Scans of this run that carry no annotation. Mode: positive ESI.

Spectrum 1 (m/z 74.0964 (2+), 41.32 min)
[56.0498,129]
[57.0338,270]
[59.0368,13]
[74.0964,999]

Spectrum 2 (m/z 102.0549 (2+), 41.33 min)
[56.0498,999]
[57.0702,120]
[58.0735,137]
[60.0446,152]
[60.0810,130]
[74.0601,65]
[84.0444,284]
[84.0808,34]
[102.0549,175]

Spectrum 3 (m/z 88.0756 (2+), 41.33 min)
[60.0446,30]
[70.0652,254]
[71.0491,10]
[72.9981,30]
[88.0757,999]

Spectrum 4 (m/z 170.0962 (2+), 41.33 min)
[59.0606,13]
[68.0495,12]
[70.0653,20]
[92.0495,77]
[93.0573,80]
[110.0682,5]
[111.0917,149]
[112.0757,5]
[170.0965,999]
[175.9722,8]

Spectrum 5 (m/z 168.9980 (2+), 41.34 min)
[55.0545,5]
[57.0701,7]
[67.0543,16]
[69.0699,7]
[71.0491,13]
[78.9847,6]
[81.0699,69]
[85.0283,8]
[93.0699,7]
[95.0855,33]
[99.0804,6]
[105.0698,6]
[109.0648,130]
[109.1012,20]
[111.0442,7]
[122.9563,8]
[123.0804,75]
[123.1168,26]
[127.0755,7]
[133.1010,7]
[150.9876,6]
[151.0752,18]
[151.1116,13]
[156.9619,7]
[158.9777,47]
[168.9984,999]
[174.9726,141]
[187.0090,14]

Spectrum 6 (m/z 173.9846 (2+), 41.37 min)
[70.9579,121]
[72.9371,59]
[88.9684,54]
[90.9476,105]
[108.9582,32]
[111.9844,328]
[113.9636,40]
[129.9951,238]
[131.9743,855]
[132.0808,53]
[132.9583,825]
[149.9611,51]
[149.9849,378]
[150.9689,999]
[155.9742,323]
[167.9716,41]
[173.9849,291]
[191.9953,50]

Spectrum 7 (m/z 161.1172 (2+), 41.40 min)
[57.0701,198]
[59.0493,67]
[61.0285,48]
[67.6809,42]
[69.1591,42]
[69.5782,41]
[87.0440,999]
[91.0541,82]
[96.9952,69]
[101.0086,43]
[104.4598,41]
[105.0336,54]
[105.0698,345]
[118.9673,238]
[119.0190,365]
[119.0856,302]
[119.9676,276]
[119.9712,72]
[128.6555,48]
[133.0649,846]
[133.1011,272]
[137.0298,102]
[138.2280,43]
[143.0856,107]
[144.1017,65]
[146.0727,56]
[154.9650,45]
[176.2776,44]

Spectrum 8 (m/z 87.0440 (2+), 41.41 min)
[59.0494,197]
[59.0606,83]
[69.0336,69]
[70.0652,888]
[87.0441,999]

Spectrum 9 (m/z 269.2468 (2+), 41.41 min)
[55.0545,77]
[57.0702,301]
[67.0543,84]
[69.0700,340]
[71.0856,124]
[81.0699,176]
[83.0855,275]
[85.1011,61]
[93.0699,104]
[95.0855,161]
[97.0649,89]
[97.1012,211]
[107.0856,130]
[109.1012,124]
[111.0076,172]
[111.0805,83]
[111.1168,90]
[121.1012,220]
[123.1168,72]
[125.0962,49]
[135.1168,175]
[137.1323,53]
[139.0026,999]
[149.1325,124]
[157.0132,345]
[163.1481,68]
[219.2106,107]
[251.1795,50]

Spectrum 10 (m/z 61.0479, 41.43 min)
[61.0417,177]
[61.0480,999]

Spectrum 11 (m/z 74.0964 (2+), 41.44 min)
[56.0498,118]
[57.0338,308]
[59.0368,9]
[74.0964,999]

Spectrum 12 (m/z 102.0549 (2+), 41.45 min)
[56.0498,999]
[57.0702,86]
[58.0735,115]
[60.0446,142]
[60.0810,111]
[74.0600,49]
[84.0444,283]
[102.0550,200]

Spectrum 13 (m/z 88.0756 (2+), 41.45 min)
[56.0498,10]
[60.0447,26]
[70.0652,264]
[71.0492,9]
[72.9981,32]
[88.0757,999]

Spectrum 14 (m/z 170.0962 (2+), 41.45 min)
[59.0606,9]
[68.0495,11]
[70.0652,25]
[92.0495,91]
[93.0573,81]
[111.0917,152]
[170.0964,999]
[175.9721,9]

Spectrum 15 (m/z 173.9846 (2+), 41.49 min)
[70.9579,125]
[72.9371,72]
[88.9683,48]
[90.9477,109]
[111.9844,322]
[113.9636,38]
[129.9949,200]
[131.9743,738]
[132.0807,52]
[132.9583,719]
[149.9611,69]
[149.9848,459]
[150.9688,999]
[155.9742,333]
[167.9715,39]
[173.9848,343]
[191.9954,43]

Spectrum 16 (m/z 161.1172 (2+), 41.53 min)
[57.0701,142]
[57.9243,31]
[59.0493,70]
[59.0605,40]
[60.4369,35]
[64.8007,31]
[79.0544,54]
[87.0441,999]
[88.5106,32]
[91.0542,135]
[96.9951,34]
[101.0083,34]
[104.7369,36]
[105.0699,300]
[112.9830,31]
[117.0697,70]
[119.0192,264]
[119.0856,238]
[119.9677,210]
[119.9713,73]
[133.0648,704]
[133.1011,242]
[138.3260,37]
[143.0858,46]
[144.1021,34]
[146.0733,45]
[154.9648,66]
[155.9651,44]

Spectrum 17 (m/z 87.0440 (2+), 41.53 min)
[59.0494,176]
[59.0606,81]
[69.0336,80]
[70.0652,865]
[87.0441,999]

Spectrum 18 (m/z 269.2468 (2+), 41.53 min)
[55.0546,117]
[57.0702,301]
[67.0543,81]
[68.9972,51]
[69.0700,334]
[71.0856,107]
[79.0543,44]
[81.0699,205]
[83.0855,300]
[85.1012,75]
[93.0700,100]
[95.0855,172]
[97.0648,92]
[97.1012,201]
[107.0855,128]
[109.1012,111]
[111.0078,175]
[111.0804,85]
[111.1168,80]
[121.1012,180]
[123.1170,62]
[125.0961,42]
[135.1169,176]
[139.0027,999]
[149.1326,122]
[157.0132,381]
[163.1483,67]
[219.2109,94]

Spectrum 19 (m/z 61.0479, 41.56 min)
[61.0417,172]
[61.0480,999]

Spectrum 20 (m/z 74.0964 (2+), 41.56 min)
[56.0498,152]
[57.0338,309]
[59.0368,13]
[74.0964,999]

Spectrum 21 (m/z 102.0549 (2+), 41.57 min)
[56.0498,999]
[57.0702,113]
[58.0735,126]
[60.0446,128]
[60.0810,117]
[74.0601,57]
[84.0444,294]
[102.0550,178]

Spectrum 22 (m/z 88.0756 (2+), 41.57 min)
[56.0498,10]
[60.0446,30]
[70.0652,234]
[71.0492,11]
[71.0685,9]
[72.9981,28]
[88.0757,999]

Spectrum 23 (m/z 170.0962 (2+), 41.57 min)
[68.0496,9]
[70.0652,27]
[91.6211,8]
[92.0494,74]
[93.0573,78]
[111.0917,154]
[112.0757,5]
[170.0964,999]

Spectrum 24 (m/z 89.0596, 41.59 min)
[58.0291,41]
[72.0444,150]
[77.9545,26]
[89.0597,999]

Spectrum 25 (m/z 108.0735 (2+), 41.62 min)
[60.3337,67]
[62.9998,117]
[63.0550,73]
[72.0444,75]
[80.0494,412]
[80.0576,71]
[80.7097,78]
[82.7698,68]
[90.0631,999]
[93.0572,145]
[94.3542,76]
[96.8696,81]
[121.5641,76]
[129.0106,85]

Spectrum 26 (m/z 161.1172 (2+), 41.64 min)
[52.5582,33]
[57.0701,86]
[59.0495,51]
[70.4926,33]
[79.0542,37]
[87.0441,999]
[91.0543,54]
[96.9953,140]
[101.0086,49]
[105.0698,312]
[111.8299,37]
[118.9674,78]
[119.0190,281]
[119.0855,331]
[119.9677,192]
[129.0982,39]
[132.5000,47]
[133.0649,622]
[133.1013,171]
[137.0296,85]
[143.0859,68]
[157.0828,41]

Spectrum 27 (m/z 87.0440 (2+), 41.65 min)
[59.0494,150]
[59.0606,86]
[69.0336,53]
[70.0652,999]
[87.0441,933]

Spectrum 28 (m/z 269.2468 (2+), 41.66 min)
[55.0546,116]
[57.0702,348]
[67.0543,91]
[69.0700,325]
[71.0856,106]
[79.0542,54]
[81.0699,197]
[83.0855,328]
[85.1012,52]
[93.0699,96]
[95.0855,210]
[97.0648,97]
[97.1012,258]
[107.0855,121]
[109.1012,141]
[111.0077,195]
[111.0804,69]
[111.1168,103]
[121.1012,211]
[123.1167,72]
[125.0962,58]
[135.1168,180]
[139.0026,999]
[149.1325,132]
[157.0132,371]
[163.1481,80]
[219.2107,112]
[237.2210,57]

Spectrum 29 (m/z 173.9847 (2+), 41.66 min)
[70.9579,125]
[72.9371,84]
[88.9684,53]
[90.9477,109]
[111.9844,307]
[114.9478,51]
[129.9951,232]
[131.9743,806]
[132.0810,42]
[132.9583,766]
[149.9610,82]
[149.9849,450]
[150.9689,999]
[155.9743,312]
[167.9716,39]
[173.9849,289]
[191.9954,75]

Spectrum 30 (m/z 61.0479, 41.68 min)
[61.0417,171]
[61.0480,999]

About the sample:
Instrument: Thermo Exactive Plus Orbitrap
Run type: blank
Method: HILIC, positive mode
Title: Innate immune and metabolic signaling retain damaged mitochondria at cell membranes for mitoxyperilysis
